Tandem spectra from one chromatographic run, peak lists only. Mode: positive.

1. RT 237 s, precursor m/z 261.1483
strong (>30%): 98.9750 158.9973 201.0588
medium (5-30%): 96.9572 99.9813 139.9986 141.0051 159.0275 159.9987 160.0345 177.0400 201.0164 220.0850
weak (<5%): 54.9900 100.1140 220.0584

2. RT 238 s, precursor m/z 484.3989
strong (>30%): 484.3991
medium (5-30%): 323.2301 467.4465
weak (<5%): 59.0646 83.0851 100.1140 187.1456 323.2145

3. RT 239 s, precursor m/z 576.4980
strong (>30%): 279.2320 559.4705 576.4937
medium (5-30%): 447.3377 523.4528 541.4589 559.3779
weak (<5%): 81.0724 119.0843 123.1169 137.1324 173.1284 174.1479 277.2137 305.2425 411.3252 531.2681 559.4259

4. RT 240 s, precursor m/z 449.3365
strong (>30%): 59.0635 449.3382

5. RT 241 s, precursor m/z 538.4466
strong (>30%): 100.1146 223.0625 281.0550 297.0879 371.2577 497.2823 503.2249
medium (5-30%): 133.0581

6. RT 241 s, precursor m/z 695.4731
strong (>30%): 219.1783 489.1709 580.5395 678.4775 695.4720
medium (5-30%): 59.0635 269.0879 580.5190 678.4371

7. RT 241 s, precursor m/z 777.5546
strong (>30%): 777.5576
medium (5-30%): 616.2034 618.1749 648.2922 717.3879 717.4156 760.4455
weak (<5%): 100.1152 184.0700 219.1753 328.2002 387.2766 616.1627 617.1590 617.1825 742.4343 759.4520 760.4764

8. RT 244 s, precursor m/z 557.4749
strong (>30%): 371.2273 437.4359 465.4238 540.2941
medium (5-30%): 59.0601 89.0627 133.0853 370.1489 458.1809

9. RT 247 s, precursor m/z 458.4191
strong (>30%): 88.0749 88.1136
medium (5-30%): 132.1378 199.0733 458.4258

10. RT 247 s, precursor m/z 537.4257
strong (>30%): 537.4280
medium (5-30%): 59.0608 281.0498 337.1942 477.3301
weak (<5%): 59.0800 282.0487 433.2651 477.2500 504.1209 519.3953

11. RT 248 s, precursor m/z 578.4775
strong (>30%): 479.3712 561.4875 578.4832
medium (5-30%): 100.1132 279.2361 321.2438 391.3243 404.2366 419.3505 461.3584 525.4580 543.4768
weak (<5%): 153.0529 293.2445 307.2238 321.2816 335.2609 348.1782

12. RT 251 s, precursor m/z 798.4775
strong (>30%): 798.4790
medium (5-30%): 184.0731 391.2780 391.2935 699.3827 780.5699
weak (<5%): 100.1154 149.0231 167.0298 271.1291 279.1579 285.1822 738.1677 738.1984 738.4016 738.4369 780.4351 780.5363

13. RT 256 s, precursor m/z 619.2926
strong (>30%): 619.2925
medium (5-30%): 563.2422 589.2834
weak (<5%): 117.0097 361.1571 407.1032 478.3105 528.1694 560.1721 563.2219 575.0952

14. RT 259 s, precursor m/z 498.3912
strong (>30%): 372.9715 399.2512
medium (5-30%): 100.1130 199.0720 299.1581 341.3035 344.9437 378.2725 403.0135 433.0691 445.3981 463.1166
weak (<5%): 83.0880 316.9103 378.0729 385.0157 453.3327 481.3672

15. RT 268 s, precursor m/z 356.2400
strong (>30%): 339.3449
medium (5-30%): 304.3115 322.3198 328.2535 338.3438 356.2412
weak (<5%): 121.0644 227.1360

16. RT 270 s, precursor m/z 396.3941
strong (>30%): 59.0632 396.3901
medium (5-30%): 294.1811 315.1290
weak (<5%): 88.1137 101.0566

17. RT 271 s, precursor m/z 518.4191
strong (>30%): 100.1122 361.2021 417.1559 518.4209
medium (5-30%): 249.0818 279.1165 305.1282 335.1765 417.2559 473.3150
weak (<5%): 83.0868 229.0015 361.1827

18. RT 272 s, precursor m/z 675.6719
strong (>30%): 184.0720 185.0754
medium (5-30%): 186.0754 616.1748

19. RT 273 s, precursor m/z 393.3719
strong (>30%): 149.0225 150.0273 151.0280
medium (5-30%): 57.0719 84.0854 109.1004 113.1342 122.0358 167.0326 168.0332 169.0358 281.1636 292.2148 294.1392 393.3735
weak (<5%): 67.0612 71.0884 100.1101

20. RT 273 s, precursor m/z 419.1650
strong (>30%): 419.1630
medium (5-30%): 335.1706 337.1798 363.0974
weak (<5%): 57.0743 83.0480 117.0088 147.0224 147.1127 148.1230 149.0267 225.0585 228.9982 229.9966 273.2141 281.1169 307.0310 362.1013

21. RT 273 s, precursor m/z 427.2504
strong (>30%): 178.9985 427.2514
medium (5-30%): 100.1128 164.9894 247.0631 306.8542
weak (<5%): 101.1174

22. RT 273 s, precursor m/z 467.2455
strong (>30%): 467.2472
weak (<5%): 217.9660

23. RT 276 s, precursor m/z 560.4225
strong (>30%): 88.1136 560.4231
medium (5-30%): 361.1953 473.3287
weak (<5%): 88.0789 417.1646

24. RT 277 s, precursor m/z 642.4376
strong (>30%): 625.3193
medium (5-30%): 512.1886 513.1977 569.2598 625.4095 642.4305
weak (<5%): 385.2914 505.3500 511.1917 568.2548 624.3130

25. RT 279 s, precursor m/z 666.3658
strong (>30%): 621.3096 666.3672
medium (5-30%): 509.1840 565.2465
weak (<5%): 223.0510 279.1145 335.1759 433.1548 453.1232

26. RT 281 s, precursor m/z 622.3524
strong (>30%): 509.1856 510.1895 566.2518
medium (5-30%): 223.0518 224.0551 271.2055 272.2090 279.1152 280.1182 335.1779 336.1814 434.1570 453.1228 454.1270 565.2477
weak (<5%): 215.1426 397.0611 398.0639

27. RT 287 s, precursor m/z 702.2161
strong (>30%): 355.0699 371.1014 429.0880 445.1206 702.2161
medium (5-30%): 184.0747 223.0626 267.0029 281.0530 297.0813 341.0172 519.1484 667.1531 667.1895
weak (<5%): 167.0550 207.0302 643.2836 644.2958

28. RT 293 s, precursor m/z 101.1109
strong (>30%): 84.0903 101.1121
medium (5-30%): 55.0580 56.0608 59.0637
weak (<5%): 53.0424 60.0488 83.0870

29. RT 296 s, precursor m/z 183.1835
strong (>30%): 141.0932 183.1845
medium (5-30%): 59.0683 98.9864 101.1060

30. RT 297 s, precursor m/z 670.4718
strong (>30%): 653.4605 670.4657
medium (5-30%): 501.3531 519.3563 625.3990 625.4467
weak (<5%): 119.0836

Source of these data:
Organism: Homo sapiens
Sample: material: plasma; treatment: rest; clinical group: scleroderma, high risk, borderline pulmonary pressures; method: reversed-phase LC-MS, positive mode, QTOF
Title: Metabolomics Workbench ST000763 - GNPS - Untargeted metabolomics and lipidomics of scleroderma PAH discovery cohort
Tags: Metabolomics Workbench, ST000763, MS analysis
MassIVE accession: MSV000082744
